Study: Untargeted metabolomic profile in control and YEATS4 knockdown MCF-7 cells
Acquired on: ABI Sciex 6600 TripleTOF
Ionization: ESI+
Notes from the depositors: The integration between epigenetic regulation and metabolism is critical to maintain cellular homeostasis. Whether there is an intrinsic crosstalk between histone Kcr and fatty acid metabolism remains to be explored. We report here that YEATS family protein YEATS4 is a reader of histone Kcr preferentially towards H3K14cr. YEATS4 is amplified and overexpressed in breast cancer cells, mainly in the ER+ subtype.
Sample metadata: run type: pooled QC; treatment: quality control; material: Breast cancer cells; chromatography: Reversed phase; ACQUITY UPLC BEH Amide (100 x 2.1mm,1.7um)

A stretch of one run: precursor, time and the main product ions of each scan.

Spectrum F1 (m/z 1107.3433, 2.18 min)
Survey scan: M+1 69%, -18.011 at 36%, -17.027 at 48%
pk 735.6098 100
pk 184.0774 35
pk 185.0817 10
pk 1107.3306 7

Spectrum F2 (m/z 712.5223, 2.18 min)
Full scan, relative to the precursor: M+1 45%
pk 571.4977 100
pk 285.2534 11
pk 712.5200 9

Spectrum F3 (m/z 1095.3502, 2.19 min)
pk 718.5611 100
pk 184.0793 50
pk 577.5408 8

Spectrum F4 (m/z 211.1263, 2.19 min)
pk 81.0481 100
pk 122.0747 31
pk 165.1189 18
pk 211.1283 13
pk 139.1019 11
pk 59.0657 6
pk 123.0830 6
pk 169.0755 6
pk 54.0364 4
pk 107.0628 4
pk 124.0985 4
pk 148.0990 4
pk 149.0892 4
pk 194.0789 4

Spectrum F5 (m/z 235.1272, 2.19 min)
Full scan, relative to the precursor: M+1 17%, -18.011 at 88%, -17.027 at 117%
pk 110.0748 100
pk 70.0647 80
pk 235.1268 46
pk 122.0747 35
pk 81.0506 23
pk 139.1036 23
pk 162.1043 23
pk 165.1243 23
pk 174.0881 23
pk 211.1283 23
pk 43.0189 12
pk 45.0339 12
pk 72.9968 12
pk 82.0558 12
pk 83.0658 12
pk 93.0489 12
pk 121.1479 12
pk 123.0627 12
pk 136.0574 12
pk 149.0857 12
pk 154.0704 12
pk 156.0813 12

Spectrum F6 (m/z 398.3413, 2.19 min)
pk 85.0306 100
pk 60.0853 23
pk 339.2612 23
pk 44.0472 12
pk 87.0971 12
pk 95.0921 12
pk 117.8771 12
pk 119.0702 12
pk 121.0938 12
pk 137.0625 12
pk 149.1441 12
pk 169.1450 12
pk 186.0503 12
pk 204.8435 12
pk 235.1160 12
pk 249.0476 12
pk 253.2749 12
pk 277.2168 12
pk 279.2093 12
pk 285.3269 12
pk 293.1712 12
pk 319.2027 12

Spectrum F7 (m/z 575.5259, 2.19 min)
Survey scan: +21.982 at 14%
pk 575.5329 100
pk 237.2304 7
pk 265.2629 7
pk 135.1213 6
pk 83.0863 5
pk 95.0880 5
pk 121.1031 5
pk 97.1063 4
pk 219.2194 4
pk 67.0568 3
pk 69.0742 3
pk 109.1053 3
pk 111.1198 3
pk 149.1355 3
pk 71.0860 2
pk 77.0389 2
pk 81.0708 2
pk 85.0306 2
pk 107.0889 2
pk 113.0973 2
pk 123.1266 2
pk 127.1147 2

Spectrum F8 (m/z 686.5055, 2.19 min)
pk 575.5363 100
pk 545.4776 45
pk 431.0957 31
pk 223.0900 16
pk 283.0620 16
pk 343.0250 16
pk 357.0651 16
pk 521.4943 16
pk 686.5133 16
pk 83.0825 8
pk 95.0880 8
pk 103.1140 8
pk 121.1093 8
pk 133.0919 8
pk 159.8434 8
pk 219.2173 8
pk 221.0982 8
pk 243.2773 8
pk 265.2697 8
pk 278.2802 8
pk 322.1320 8
pk 341.0289 8

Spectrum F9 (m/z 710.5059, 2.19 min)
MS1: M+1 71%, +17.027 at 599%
pk 569.4701 100
pk 710.5067 73
pk 184.0792 50
pk 186.0868 32
pk 450.3246 20
pk 164.0173 16
pk 185.0854 16
pk 285.2462 16
pk 667.4555 16
pk 130.9073 8
pk 187.0831 8
pk 596.4098 8
pk 126.0048 4
pk 160.1723 4
pk 188.0955 4
pk 199.9869 4
pk 201.1652 4
pk 205.9734 4
pk 236.0327 4
pk 264.1631 4
pk 283.2346 4
pk 301.0268 4

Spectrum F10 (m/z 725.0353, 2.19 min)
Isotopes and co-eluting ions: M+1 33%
pk 725.0325 100
pk 569.4734 43
pk 710.4918 28
pk 476.3437 23
pk 450.3186 17
pk 451.3212 17
pk 478.3549 17
pk 86.0966 11
pk 184.0773 11
pk 185.0912 11
pk 186.0906 11
pk 463.7844 11
pk 477.3227 11
pk 479.3513 11
pk 521.4686 11
pk 522.4672 11
pk 610.9118 11
pk 666.4465 11
pk 187.0792 6
pk 188.0762 6
pk 199.1035 6
pk 201.9573 6

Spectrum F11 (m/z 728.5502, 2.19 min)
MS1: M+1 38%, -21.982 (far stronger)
pk 728.5560 100
pk 184.0792 20
pk 669.4867 17
pk 587.5333 6
pk 545.4809 5
pk 146.9894 3
pk 86.1005 2
pk 725.0438 1
pk 523.4957 1
pk 476.3284 1
pk 668.4689 1
pk 450.3156 1
pk 726.5545 1

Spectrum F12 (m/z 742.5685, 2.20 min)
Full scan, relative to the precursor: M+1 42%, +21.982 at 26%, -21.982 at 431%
pk 601.5415 100
pk 728.5560 22
pk 683.4384 12
pk 669.4830 4

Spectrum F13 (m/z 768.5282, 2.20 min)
pk 627.5615 100
pk 601.5484 98
pk 742.5134 43
pk 683.4384 14
pk 184.0811 11
pk 709.4582 8
pk 504.3395 5
pk 625.5458 5

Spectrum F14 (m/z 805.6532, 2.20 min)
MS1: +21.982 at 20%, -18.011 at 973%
pk 184.0754 100
pk 627.5650 39
pk 768.5641 20
pk 651.5649 15
pk 436.7104 6
pk 450.3156 6
pk 626.4600 6
pk 709.4320 6
pk 787.5172 6

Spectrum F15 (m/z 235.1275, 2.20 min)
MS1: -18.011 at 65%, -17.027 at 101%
pk 110.0748 100
pk 55.0598 31
pk 70.0694 31
pk 82.0596 31
pk 223.7495 31
pk 224.0040 31
pk 73.0509 16
pk 90.0784 16
pk 93.0449 16
pk 100.1263 16
pk 121.0381 16
pk 127.0751 16
pk 147.1002 16
pk 148.0391 16
pk 153.0307 16
pk 162.1025 16
pk 207.1308 16
pk 217.1166 16
pk 223.1256 16
pk 224.1470 16
pk 225.9306 16
pk 226.1102 16

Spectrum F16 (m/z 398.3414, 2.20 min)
pk 85.0280 100
pk 60.0810 13
pk 110.0778 13
pk 144.1105 13
pk 235.1785 13
pk 293.1856 13
pk 321.2346 13
pk 66.8947 7
pk 71.0705 7
pk 95.0853 7
pk 99.1177 7
pk 111.1183 7
pk 112.0446 7
pk 121.0845 7
pk 123.0331 7
pk 135.1132 7
pk 149.1372 7
pk 153.1420 7
pk 161.8289 7
pk 166.0792 7
pk 264.8190 7
pk 269.0461 7

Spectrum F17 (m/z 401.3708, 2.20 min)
pk 85.0306 100
pk 86.0327 21
pk 60.0842 12
pk 89.0609 12
pk 133.0951 8
pk 342.3018 8
pk 398.3382 8
pk 45.0339 4
pk 57.0728 4
pk 80.0328 4
pk 90.9984 4
pk 102.0735 4
pk 128.9992 4
pk 133.9103 4
pk 137.1349 4
pk 144.1088 4
pk 145.1110 4
pk 184.0792 4
pk 239.2499 4
pk 257.1071 4
pk 265.2652 4
pk 267.1707 4

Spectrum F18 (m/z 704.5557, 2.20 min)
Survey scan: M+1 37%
pk 184.0811 100
pk 704.5555 52

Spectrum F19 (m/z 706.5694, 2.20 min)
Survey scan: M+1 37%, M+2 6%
pk 184.0811 100
pk 706.5676 64
pk 704.5555 14

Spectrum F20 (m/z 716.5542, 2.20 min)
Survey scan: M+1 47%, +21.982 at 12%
pk 575.5295 100
pk 706.5676 41
pk 184.0811 18

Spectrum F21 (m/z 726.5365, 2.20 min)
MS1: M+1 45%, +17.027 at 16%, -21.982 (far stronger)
pk 575.5295 100
pk 726.5394 96
pk 667.4592 17
pk 543.4642 6

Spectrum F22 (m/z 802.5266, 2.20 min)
pk 726.5432 100
pk 667.4592 20
pk 802.5153 13
pk 184.0754 7
pk 543.4576 6
pk 521.4750 5

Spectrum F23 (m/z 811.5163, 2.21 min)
pk 184.0792 100
pk 726.5469 37
pk 802.5671 23
pk 262.0635 14
pk 185.0816 9
pk 670.5707 9
pk 724.8433 9
pk 124.0187 5
pk 124.8527 5
pk 258.8135 5
pk 259.7323 5
pk 263.0359 5
pk 286.9934 5
pk 292.9595 5
pk 293.6888 5
pk 417.9586 5
pk 521.4750 5
pk 547.2087 5
pk 611.4711 5
pk 650.4927 5
pk 658.9648 5
pk 667.4700 5

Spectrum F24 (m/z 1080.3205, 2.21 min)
pk 811.6422 100
pk 184.0773 70
pk 726.5432 29
pk 140.1698 19
pk 343.2202 19
pk 728.5370 19
pk 112.0580 10
pk 185.0854 10
pk 186.0810 10
pk 266.9846 10
pk 331.8292 10
pk 347.3069 10
pk 361.8237 10
pk 364.6683 10
pk 378.0847 10
pk 439.8320 10
pk 525.1529 10
pk 670.5780 10
pk 678.5021 10
pk 700.5027 10
pk 701.5335 10
pk 704.5294 10

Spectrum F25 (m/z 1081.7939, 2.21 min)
pk 704.5555 100
pk 92.0741 50
pk 184.0849 50
pk 184.9306 50
pk 195.0060 50
pk 210.8058 50
pk 330.2362 50
pk 471.0277 50
pk 590.6066 50
pk 678.5241 50
pk 685.1699 50
pk 700.5251 50
pk 702.4979 50
pk 705.5706 50
pk 706.5751 50
pk 718.5760 50
pk 726.5204 50
pk 727.5511 50
pk 728.5181 50
pk 730.5754 50
pk 732.6053 50
pk 733.6022 50

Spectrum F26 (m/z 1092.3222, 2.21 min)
pk 726.5356 100
pk 705.5630 50
pk 732.5635 50
pk 754.5558 50
pk 1081.8325 50
pk 1082.2855 50
pk 63.0961 25
pk 109.9319 25
pk 147.8579 25
pk 176.1282 25
pk 179.1250 25
pk 259.2387 25
pk 285.9896 25
pk 298.0205 25
pk 304.8450 25
pk 433.4127 25
pk 490.2619 25
pk 527.0354 25
pk 556.5851 25
pk 604.9345 25
pk 654.9305 25
pk 699.8111 25

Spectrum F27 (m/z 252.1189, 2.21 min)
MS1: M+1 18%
pk 136.0671 100
pk 117.0560 5

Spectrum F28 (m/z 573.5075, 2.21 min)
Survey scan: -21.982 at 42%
pk 136.0671 100
pk 573.5045 28
pk 237.2258 5

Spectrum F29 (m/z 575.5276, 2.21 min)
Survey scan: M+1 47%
pk 575.5256 100
pk 95.0866 11
pk 69.0730 5
pk 81.0720 5
pk 97.1062 5
pk 237.2280 5
pk 265.2626 5
pk 83.0862 4
pk 135.1212 4
pk 109.1081 3
pk 111.1196 3
pk 121.1045 3
pk 219.2171 3
pk 573.5045 3
pk 55.0556 2
pk 67.0556 2
pk 107.0903 2
pk 113.1032 2
pk 127.1130 2
pk 151.1536 2
pk 247.2542 2
pk 57.0727 1

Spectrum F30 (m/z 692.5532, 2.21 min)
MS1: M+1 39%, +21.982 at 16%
pk 184.0791 100
pk 692.5500 47

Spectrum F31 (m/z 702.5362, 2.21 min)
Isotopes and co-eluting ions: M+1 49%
pk 184.0809 100
pk 692.5500 66
pk 561.5123 47
pk 702.5307 35

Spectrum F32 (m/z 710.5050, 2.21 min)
pk 710.5060 100
pk 561.5190 63
pk 569.4796 49
pk 702.5233 48
pk 184.0771 43
pk 164.0154 27
pk 667.4548 19
pk 185.0815 8
pk 186.0808 8
pk 450.3152 8
pk 187.0867 6
pk 643.4429 6
pk 86.1017 4
pk 120.9715 4
pk 476.3463 4
pk 495.4467 4
pk 521.5067 4
pk 522.4827 4
pk 547.4976 4
pk 587.4987 4
pk 596.4332 4
pk 596.9172 4

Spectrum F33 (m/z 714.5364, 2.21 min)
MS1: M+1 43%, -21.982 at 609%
pk 573.5112 100
pk 714.5350 27
pk 655.4551 5
pk 710.5060 4

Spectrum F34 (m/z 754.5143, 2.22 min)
pk 695.5007 100
pk 573.5112 80
pk 184.0791 35
pk 714.5237 19
pk 571.4936 18
pk 655.4551 9
pk 146.9858 8
pk 613.5540 8
pk 86.1004 6
pk 711.4728 6
pk 179.9892 5
pk 549.5218 5
pk 752.2175 5

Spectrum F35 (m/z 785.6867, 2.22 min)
pk 184.0791 100
pk 782.6021 43
pk 185.0815 17
pk 700.5319 10
pk 262.0633 6
pk 723.5226 5

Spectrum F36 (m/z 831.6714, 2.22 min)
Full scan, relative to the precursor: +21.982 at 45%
pk 184.0771 100
pk 785.6205 97
pk 831.6824 53
pk 700.5207 10
pk 813.5964 10
pk 60.9084 5
pk 86.1030 5
pk 121.0983 5
pk 185.0910 5
pk 262.0565 5
pk 264.0555 5
pk 294.6888 5
pk 353.7397 5
pk 355.0785 5
pk 391.1118 5
pk 494.2932 5
pk 504.3579 5
pk 549.3143 5
pk 572.7374 5
pk 604.3050 5
pk 677.5317 5
pk 690.6134 5

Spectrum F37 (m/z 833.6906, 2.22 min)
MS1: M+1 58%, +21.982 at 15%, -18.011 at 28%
pk 184.0809 100
pk 833.6818 62
pk 831.5811 4

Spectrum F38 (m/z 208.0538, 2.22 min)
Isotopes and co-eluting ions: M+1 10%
pk 193.1576 100
pk 61.0126 91
pk 56.0528 33
pk 192.1472 33
pk 178.1331 25
pk 58.9976 16
pk 105.0048 16
pk 110.0644 16
pk 114.0407 16
pk 123.0704 16
pk 160.0494 16
pk 44.9792 8
pk 57.0345 8
pk 68.0559 8
pk 74.0596 8
pk 81.0606 8
pk 86.9934 8
pk 88.0201 8
pk 103.8760 8
pk 118.9919 8
pk 135.0755 8
pk 136.0917 8

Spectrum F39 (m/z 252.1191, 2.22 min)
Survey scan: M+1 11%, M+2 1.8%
pk 136.0654 100
pk 117.0575 4

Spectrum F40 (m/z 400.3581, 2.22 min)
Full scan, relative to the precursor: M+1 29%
pk 85.0305 100
pk 136.0654 45
pk 400.3599 34
pk 60.0809 15
pk 341.2803 8
pk 239.2497 4

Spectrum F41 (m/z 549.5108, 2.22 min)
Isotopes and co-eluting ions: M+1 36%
pk 549.5053 100
pk 135.1212 29
pk 400.3627 29
pk 85.0344 23
pk 237.2302 17
pk 341.2751 17
pk 69.0718 12
pk 81.0708 12
pk 93.0705 12
pk 95.0852 12
pk 137.1331 12
pk 239.2410 12
pk 458.3070 12
pk 48.9865 6
pk 57.0685 6
pk 71.0882 6
pk 83.0837 6
pk 97.1076 6
pk 109.1067 6
pk 114.9309 6
pk 123.1218 6
pk 175.9266 6

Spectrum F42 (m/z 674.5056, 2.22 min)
pk 184.0771 100
pk 549.5152 73
pk 533.4879 68
pk 237.2302 19
pk 311.2653 19
pk 85.0785 9
pk 239.2258 9
pk 256.0173 9
pk 325.2644 9
pk 456.5216 9
pk 471.2957 9
pk 402.7931 8
pk 404.7614 8
pk 407.7896 8
pk 408.1302 8
pk 409.1899 8
pk 411.0569 8
pk 412.1860 8
pk 415.7803 8
pk 416.7208 8
pk 420.7728 8
pk 468.3196 8

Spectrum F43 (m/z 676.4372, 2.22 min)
pk 184.0809 100
pk 535.4860 7

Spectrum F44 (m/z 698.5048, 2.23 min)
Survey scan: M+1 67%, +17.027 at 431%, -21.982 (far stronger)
pk 549.5086 100
pk 690.5358 11
pk 184.0809 7
pk 639.4210 5

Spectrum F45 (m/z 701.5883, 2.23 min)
pk 184.0791 100
pk 642.4559 72
pk 518.4334 25
pk 698.4949 18
pk 146.9841 15
pk 86.1004 11
pk 496.4796 8
pk 547.4844 8
pk 641.4446 8
pk 109.1052 5
pk 495.4812 5
pk 517.4579 5
pk 560.4971 5

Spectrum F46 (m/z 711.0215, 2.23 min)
pk 701.5365 100
pk 642.4487 39
pk 711.0118 29
pk 518.4462 22
pk 164.0172 18
pk 184.0752 18
pk 570.4694 18
pk 450.3181 13
pk 668.4501 13
pk 146.9892 9
pk 474.2751 9
pk 517.4579 9
pk 548.5175 9
pk 569.4796 9
pk 596.9070 9
pk 667.4658 9
pk 163.0180 4
pk 190.0916 4
pk 209.9434 4
pk 272.3361 4
pk 294.9663 4
pk 344.0874 4

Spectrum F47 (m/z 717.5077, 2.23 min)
pk 576.5307 100
pk 575.5289 6
pk 717.5020 5

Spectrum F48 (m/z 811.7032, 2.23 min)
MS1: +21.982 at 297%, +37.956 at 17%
pk 576.5273 100
pk 184.0791 57
pk 811.6934 19
pk 717.4907 12
pk 575.5289 10
pk 726.5235 9

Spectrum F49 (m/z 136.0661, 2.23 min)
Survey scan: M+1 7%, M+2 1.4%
pk 119.0380 100
pk 136.0656 44
pk 92.0269 18
pk 67.0315 11
pk 94.0426 9
pk 109.0554 6
pk 65.0149 5

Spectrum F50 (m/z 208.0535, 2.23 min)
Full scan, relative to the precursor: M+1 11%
pk 61.0116 100
pk 193.1559 31
pk 119.0380 24
pk 192.1416 19
pk 56.0518 15
pk 88.0229 12
pk 58.9944 9
pk 131.0199 9
pk 73.0113 6
pk 82.0685 6
pk 86.0627 6
pk 86.9935 6
pk 105.0021 6
pk 110.0660 6
pk 114.0454 6
pk 136.0672 6
pk 178.1370 6

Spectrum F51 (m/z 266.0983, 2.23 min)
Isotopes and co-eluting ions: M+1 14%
pk 136.0656 100
pk 266.0945 9

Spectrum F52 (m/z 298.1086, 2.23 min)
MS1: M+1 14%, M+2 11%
pk 136.0672 100
pk 61.0127 8
pk 75.0268 6

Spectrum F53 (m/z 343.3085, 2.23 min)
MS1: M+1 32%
pk 240.2422 100
pk 101.0241 6
pk 136.0623 6

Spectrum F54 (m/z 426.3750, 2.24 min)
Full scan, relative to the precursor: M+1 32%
pk 85.0319 100
pk 426.3758 86
pk 60.0821 17
pk 367.3031 16
pk 265.2675 7
pk 144.1071 5
pk 240.2379 5

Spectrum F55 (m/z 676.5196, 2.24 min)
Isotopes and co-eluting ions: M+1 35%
pk 184.0812 100
pk 676.5195 42
pk 535.4899 18
pk 426.3758 4

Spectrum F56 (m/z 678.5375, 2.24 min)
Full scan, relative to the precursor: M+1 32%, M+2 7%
pk 184.0812 100
pk 678.5388 47

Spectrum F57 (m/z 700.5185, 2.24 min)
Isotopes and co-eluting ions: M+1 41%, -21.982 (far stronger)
pk 547.4982 100
pk 700.5140 93
pk 641.4382 24
pk 517.4424 9
pk 146.9877 7
pk 86.0966 5

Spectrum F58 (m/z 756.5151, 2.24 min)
pk 184.0793 100
pk 748.5995 26
pk 262.0568 11
pk 697.4932 8

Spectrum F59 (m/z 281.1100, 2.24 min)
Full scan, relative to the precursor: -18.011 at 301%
pk 136.0656 100
pk 148.0699 26
pk 101.0269 13
pk 149.0291 13
pk 151.0345 13
pk 236.0867 13
pk 100.0419 8
pk 150.0276 8
pk 176.0629 8
pk 178.0807 8
pk 67.0396 4
pk 93.0679 4
pk 95.9520 4
pk 110.0749 4
pk 120.0922 4
pk 121.0505 4
pk 146.0436 4
pk 202.0532 4

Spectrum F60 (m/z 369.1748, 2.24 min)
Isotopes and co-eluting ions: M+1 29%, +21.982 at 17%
pk 136.0672 100
pk 148.0682 100
pk 281.1147 100
pk 327.0999 100
pk 88.0229 50
pk 115.0757 50
pk 118.0771 50
pk 121.0521 50
pk 233.1334 50
pk 291.1726 50
pk 232.0360 43
pk 236.0954 43
pk 236.7609 43
pk 241.0117 43
pk 244.0034 43
pk 244.2604 43
pk 247.9400 43
pk 249.0521 43
pk 250.7561 43
pk 251.2370 43
pk 252.1489 43
pk 257.2446 43

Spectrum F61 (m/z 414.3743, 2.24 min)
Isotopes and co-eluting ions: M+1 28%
pk 85.0306 100
pk 414.3692 72
pk 60.0810 30
pk 86.0979 20
pk 136.0656 20
pk 355.2854 20
pk 57.0685 10
pk 66.0925 10
pk 71.0848 10
pk 144.1088 10
pk 226.8801 10
pk 240.9136 10
pk 268.1801 10
pk 279.1130 10
pk 293.1977 10
pk 305.1420 10
pk 321.2246 10
pk 361.2412 10
pk 371.2460 10
pk 249.9911 9
pk 253.1675 9
pk 255.2200 9

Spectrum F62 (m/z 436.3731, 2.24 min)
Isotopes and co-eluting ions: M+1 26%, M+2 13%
pk 436.3728 100
pk 125.0035 25
pk 86.1005 19
pk 184.0793 19
pk 60.0832 13
pk 85.0293 13
pk 53.0768 6
pk 104.0624 6
pk 120.0768 6
pk 162.9536 6
pk 174.0584 6
pk 183.0872 6
pk 215.1415 6
pk 263.1408 6
pk 267.1615 6
pk 269.1453 6
pk 303.2498 6
pk 327.1329 6
pk 414.3893 6
pk 424.0835 6
pk 424.2745 6
pk 281.1053 5

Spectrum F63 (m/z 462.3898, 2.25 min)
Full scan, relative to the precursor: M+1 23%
pk 462.3903 100
pk 184.0754 41
pk 86.0966 34
pk 73.0473 27
pk 125.0066 27
pk 341.0367 27
pk 147.0729 20
pk 436.3816 20
pk 406.9448 14
pk 133.0951 7
pk 157.0484 7
pk 164.1416 7
pk 207.0337 7
pk 240.1442 7
pk 344.0278 7
pk 429.1167 7
pk 275.7726 6
pk 280.1894 6
pk 280.7519 6
pk 282.1784 6
pk 284.0133 6
pk 293.1929 6
